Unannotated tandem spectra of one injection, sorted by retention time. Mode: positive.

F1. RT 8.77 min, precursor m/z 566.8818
(158.959, 34)
(226.953, 63)
(244.947, 28)
(248.232, 24)
(270.281, 34)
(293.237, 27)
(294.944, 50)
(295.936, 46)
(309.215, 23)
(309.289, 31)
(321.122, 37)
(362.926, 94)
(408.302, 47)
(427.274, 31)
(429.304, 27)
(430.911, 100)
(431.921, 23)
(482.346, 37)
(498.872, 29)
(507.578, 32)
(542.631, 31)
(550.503, 24)
(556.244, 23)
(563.364, 27)
(564.384, 44)
(564.882, 26)
(565.131, 28)
(565.198, 32)

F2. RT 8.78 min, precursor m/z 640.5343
(121.012, 57)
(201.047, 54)
(226.950, 78)
(267.038, 56)
(283.263, 68)
(300.925, 60)
(326.203, 78)
(362.938, 75)
(363.928, 52)
(369.788, 68)
(373.163, 57)
(423.358, 57)
(429.659, 62)
(430.917, 59)
(432.916, 57)
(437.189, 83)
(469.102, 100)
(507.377, 63)
(558.688, 59)
(577.415, 65)
(617.366, 71)
(620.649, 79)
(623.498, 68)
(624.504, 56)
(625.498, 71)
(637.596, 54)
(638.491, 56)
(640.529, 83)

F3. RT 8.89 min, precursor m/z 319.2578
(107.000, 54)
(182.065, 22)
(184.885, 35)
(249.903, 31)
(273.892, 30)
(302.356, 43)
(319.257, 100)

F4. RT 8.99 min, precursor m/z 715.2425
(142.936, 23)
(157.799, 20)
(164.918, 100)
(166.912, 18)
(232.907, 74)
(283.856, 22)
(300.889, 37)
(301.176, 18)
(357.273, 19)
(407.441, 22)
(417.160, 18)
(446.895, 32)
(508.165, 21)
(510.838, 21)
(512.270, 19)
(517.314, 20)
(562.480, 21)
(579.268, 21)
(649.364, 21)
(651.836, 18)
(689.468, 29)
(691.440, 19)
(693.760, 20)
(711.454, 22)
(711.926, 37)
(713.387, 31)
(713.483, 25)
(715.252, 32)

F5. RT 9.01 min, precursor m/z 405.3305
(226.950, 23)
(270.982, 15)
(358.263, 8)
(359.345, 20)
(362.294, 18)
(363.090, 21)
(403.302, 15)
(405.329, 100)

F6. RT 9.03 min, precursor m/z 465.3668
(227.830, 2)
(315.230, 6)
(348.993, 14)
(372.676, 5)
(383.284, 14)
(440.716, 13)
(452.112, 8)
(463.264, 13)
(463.430, 14)
(463.833, 15)
(465.372, 100)

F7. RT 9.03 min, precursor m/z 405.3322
(111.094, 37)
(193.090, 37)
(217.111, 35)
(227.950, 20)
(313.180, 26)
(358.302, 60)
(363.322, 61)
(405.334, 100)

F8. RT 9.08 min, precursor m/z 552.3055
(109.102, 6)
(110.901, 6)
(120.084, 5)
(142.937, 62)
(143.936, 15)
(147.113, 6)
(161.137, 8)
(173.130, 6)
(184.885, 7)
(294.288, 6)
(299.349, 6)
(430.902, 8)
(465.703, 6)
(481.385, 6)
(482.381, 6)
(511.136, 6)
(511.281, 100)
(511.996, 6)
(512.288, 39)
(513.278, 21)
(514.315, 6)
(529.300, 18)
(530.287, 8)
(536.505, 7)
(549.446, 7)
(549.987, 6)
(550.099, 7)
(552.304, 5)

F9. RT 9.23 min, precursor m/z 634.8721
(120.079, 16)
(158.963, 34)
(225.785, 10)
(226.950, 40)
(227.845, 16)
(292.083, 10)
(294.936, 19)
(360.898, 12)
(362.927, 100)
(369.122, 13)
(430.903, 53)
(431.920, 10)
(491.353, 12)
(498.894, 20)
(544.446, 10)
(569.485, 12)
(575.041, 15)
(586.441, 16)
(609.078, 15)
(609.765, 22)
(610.561, 17)
(614.709, 18)
(619.450, 12)
(631.436, 23)
(632.111, 12)
(632.226, 10)
(632.792, 13)
(634.871, 11)

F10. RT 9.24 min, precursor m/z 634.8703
(135.037, 17)
(158.964, 49)
(222.876, 14)
(226.950, 79)
(266.243, 16)
(284.967, 20)
(293.251, 18)
(311.003, 13)
(334.796, 17)
(334.862, 14)
(337.124, 13)
(354.375, 14)
(362.860, 18)
(362.928, 100)
(363.925, 21)
(364.938, 20)
(430.917, 41)
(431.916, 18)
(486.140, 14)
(498.893, 20)
(498.902, 16)
(500.907, 16)
(509.860, 14)
(569.376, 15)
(609.087, 18)
(609.745, 19)
(615.060, 16)
(631.449, 23)

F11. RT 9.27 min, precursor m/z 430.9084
(131.088, 5)
(135.060, 10)
(158.962, 21)
(171.094, 11)
(175.205, 12)
(177.216, 8)
(200.170, 2)
(226.951, 100)
(227.013, 6)
(227.046, 6)
(228.954, 13)
(232.091, 6)
(267.081, 7)
(271.001, 3)
(294.935, 28)
(302.304, 6)
(311.305, 10)
(362.908, 9)
(362.953, 14)
(363.936, 14)
(371.278, 7)
(426.748, 8)
(428.315, 17)
(428.352, 14)
(429.321, 36)
(429.395, 11)

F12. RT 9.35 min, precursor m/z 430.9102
(143.987, 9)
(158.967, 4)
(161.023, 3)
(226.216, 8)
(226.952, 100)
(227.100, 7)
(227.952, 21)
(228.953, 12)
(235.151, 10)
(271.155, 7)
(277.833, 7)
(294.934, 7)
(311.300, 8)
(322.686, 7)
(362.926, 9)
(364.293, 6)
(389.285, 6)
(390.866, 5)
(428.311, 2)
(429.325, 6)

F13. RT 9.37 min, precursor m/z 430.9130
(108.902, 11)
(124.979, 9)
(145.883, 8)
(158.965, 20)
(168.002, 4)
(179.230, 7)
(219.089, 6)
(226.890, 5)
(226.952, 100)
(227.148, 3)
(227.950, 13)
(229.027, 4)
(285.048, 8)
(294.924, 6)
(294.954, 7)
(349.160, 9)
(362.249, 4)
(362.928, 9)
(363.170, 8)
(428.316, 8)
(428.435, 9)
(429.185, 5)
(429.222, 15)
(429.293, 13)
(429.320, 10)
(430.911, 12)

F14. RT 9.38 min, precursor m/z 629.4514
(103.043, 28)
(117.089, 40)
(185.127, 35)
(214.160, 38)
(231.196, 32)
(243.179, 100)
(272.200, 37)
(273.192, 29)
(287.193, 33)
(301.216, 36)
(301.712, 45)
(309.241, 37)
(311.220, 28)
(330.239, 32)
(369.253, 34)
(371.252, 28)
(391.264, 34)
(429.278, 30)
(550.912, 29)
(559.777, 33)
(603.389, 29)
(609.073, 32)
(612.915, 31)
(625.440, 31)
(626.068, 40)
(626.431, 32)
(626.700, 30)
(629.460, 38)

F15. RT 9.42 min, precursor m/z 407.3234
(218.089, 90)
(226.951, 100)
(271.150, 37)
(304.218, 15)
(341.248, 73)
(405.168, 90)
(405.200, 85)
(405.284, 83)

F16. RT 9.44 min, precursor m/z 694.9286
(212.964, 29)
(226.946, 29)
(274.199, 37)
(350.362, 34)
(397.175, 29)
(418.964, 29)
(420.884, 59)
(430.909, 44)
(430.936, 31)
(505.885, 28)
(556.766, 30)
(610.398, 37)
(619.405, 41)
(630.296, 31)
(653.434, 28)
(657.459, 40)
(660.441, 100)
(660.917, 53)
(661.441, 46)
(661.942, 29)
(673.097, 29)
(677.766, 27)
(678.461, 34)
(683.936, 44)
(692.100, 59)
(692.383, 31)
(692.451, 35)
(693.080, 37)

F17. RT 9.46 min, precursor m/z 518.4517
(206.848, 15)
(226.957, 24)
(270.333, 6)
(289.128, 12)
(296.282, 16)
(301.201, 3)
(312.911, 7)
(362.923, 17)
(381.307, 11)
(430.914, 16)
(447.918, 14)
(449.196, 15)
(504.471, 15)
(515.354, 17)
(516.468, 8)
(518.455, 100)

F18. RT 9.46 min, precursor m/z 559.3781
(218.904, 10)
(226.956, 13)
(229.213, 11)
(325.265, 12)
(352.881, 9)
(354.892, 17)
(362.915, 7)
(369.409, 6)
(420.884, 8)
(430.922, 9)
(437.204, 11)
(441.848, 7)
(443.150, 14)
(458.413, 12)
(490.365, 9)
(502.377, 8)
(512.757, 12)
(518.451, 8)
(540.348, 13)
(542.344, 19)
(556.361, 12)
(556.526, 8)
(557.390, 9)
(557.429, 9)
(557.543, 8)
(559.381, 100)

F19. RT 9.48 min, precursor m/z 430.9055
(135.085, 3)
(158.962, 10)
(159.969, 6)
(165.845, 3)
(174.074, 9)
(174.098, 3)
(200.235, 4)
(226.952, 100)
(227.949, 8)
(228.804, 3)
(243.029, 4)
(281.948, 5)
(294.941, 12)
(319.224, 4)
(362.927, 10)
(365.122, 3)
(380.136, 5)
(386.859, 4)
(428.217, 3)
(428.308, 5)
(428.337, 7)
(429.328, 8)

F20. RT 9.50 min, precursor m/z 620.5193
(216.926, 17)
(265.948, 18)
(318.691, 23)
(322.812, 25)
(332.902, 18)
(340.350, 42)
(362.920, 20)
(378.907, 18)
(379.391, 17)
(430.911, 20)
(532.008, 21)
(551.477, 33)
(590.608, 17)
(591.784, 20)
(595.431, 24)
(595.509, 24)
(595.718, 31)
(596.050, 40)
(596.388, 24)
(605.374, 23)
(615.741, 22)
(616.418, 21)
(616.918, 60)
(617.421, 52)
(617.912, 17)
(618.432, 19)
(618.742, 33)
(620.515, 100)

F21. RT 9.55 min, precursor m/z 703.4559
(158.965, 22)
(226.953, 18)
(257.080, 9)
(362.929, 14)
(430.316, 8)
(430.912, 70)
(431.920, 13)
(432.925, 8)
(498.894, 33)
(499.894, 8)
(566.884, 11)
(566.892, 16)
(610.394, 8)
(634.079, 9)
(648.473, 12)
(656.730, 11)
(659.103, 8)
(667.427, 8)
(669.468, 64)
(669.964, 100)
(670.459, 28)
(670.953, 22)
(671.461, 9)
(677.119, 9)
(682.102, 11)
(693.038, 11)
(700.282, 8)
(701.257, 8)

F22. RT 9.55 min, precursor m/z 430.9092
(97.969, 5)
(125.157, 4)
(158.961, 14)
(172.155, 9)
(175.113, 6)
(196.058, 6)
(226.951, 100)
(226.990, 9)
(227.945, 5)
(262.863, 2)
(294.944, 8)
(320.862, 6)
(339.661, 8)
(362.915, 14)
(363.003, 8)
(363.158, 7)
(388.265, 6)
(427.212, 4)
(428.204, 5)
(428.299, 6)
(429.233, 7)
(429.336, 5)
(429.354, 4)

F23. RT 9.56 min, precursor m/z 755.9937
(158.966, 47)
(200.950, 47)
(223.087, 42)
(226.953, 66)
(283.960, 44)
(352.900, 60)
(420.880, 40)
(430.910, 51)
(450.327, 45)
(493.323, 40)
(531.103, 54)
(572.961, 44)
(669.457, 48)
(670.470, 53)
(675.297, 44)
(688.085, 43)
(688.847, 42)
(689.558, 48)
(691.603, 40)
(702.860, 51)
(717.658, 44)
(725.506, 44)
(726.507, 42)
(734.988, 55)
(745.841, 40)
(752.640, 49)
(753.000, 46)
(755.998, 100)

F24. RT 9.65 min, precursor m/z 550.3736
(214.115, 48)
(226.950, 49)
(280.270, 46)
(298.358, 53)
(299.201, 54)
(362.685, 49)
(412.208, 29)
(502.877, 30)
(503.243, 38)
(512.275, 32)
(516.482, 46)
(520.611, 42)
(534.521, 54)
(538.144, 9)
(547.329, 41)
(547.440, 48)
(548.335, 30)
(548.382, 33)
(548.462, 40)
(548.839, 48)
(550.371, 100)

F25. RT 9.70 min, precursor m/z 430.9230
(108.017, 7)
(151.151, 8)
(158.963, 7)
(226.952, 100)
(227.124, 3)
(227.955, 8)
(243.020, 7)
(243.129, 8)
(258.896, 8)
(294.931, 8)
(299.233, 4)
(331.273, 7)
(362.928, 8)
(364.925, 8)
(365.107, 5)
(365.138, 7)
(389.345, 6)
(393.870, 3)
(411.199, 8)
(418.699, 12)
(428.304, 6)
(429.277, 6)
(429.330, 22)

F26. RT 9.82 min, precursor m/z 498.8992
(86.057, 5)
(111.081, 7)
(114.078, 7)
(146.870, 5)
(158.963, 15)
(171.016, 7)
(182.896, 5)
(184.891, 6)
(217.217, 7)
(226.952, 100)
(227.142, 5)
(227.953, 6)
(228.964, 7)
(245.231, 7)
(294.940, 9)
(303.676, 6)
(329.259, 5)
(336.309, 7)
(362.927, 37)
(363.941, 8)
(364.927, 4)
(373.229, 9)
(430.914, 11)
(434.156, 5)
(473.670, 5)
(481.940, 5)
(496.271, 5)
(497.314, 7)

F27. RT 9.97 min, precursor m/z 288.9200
(90.983, 12)
(158.172, 31)
(170.937, 4)
(220.124, 29)
(220.927, 100)
(230.898, 32)
(232.895, 34)
(258.889, 30)
(260.043, 20)
(273.122, 10)
(282.078, 26)
(283.011, 9)
(283.266, 11)
(283.316, 15)
(283.715, 15)
(286.976, 21)
(287.189, 31)

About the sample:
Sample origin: Homo sapiens
MS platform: maXis
Preparation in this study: Skin swabs extracted in 50% ethanol, analysed by LC-MS/MS on a Bruker maXis qTOF.
Study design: Skin swab samples were collected from 17 facial spots of one volunteer every day for 10 days to map the skin surface chemistry over time. Beauty products used by the subject were also analysed to relate skin molecules to product exposure.
Time: day 1
Material: facial skin swab
Dataset: 3D molecular analysis of skin surface Time Course -man-Face. MS/MS Data
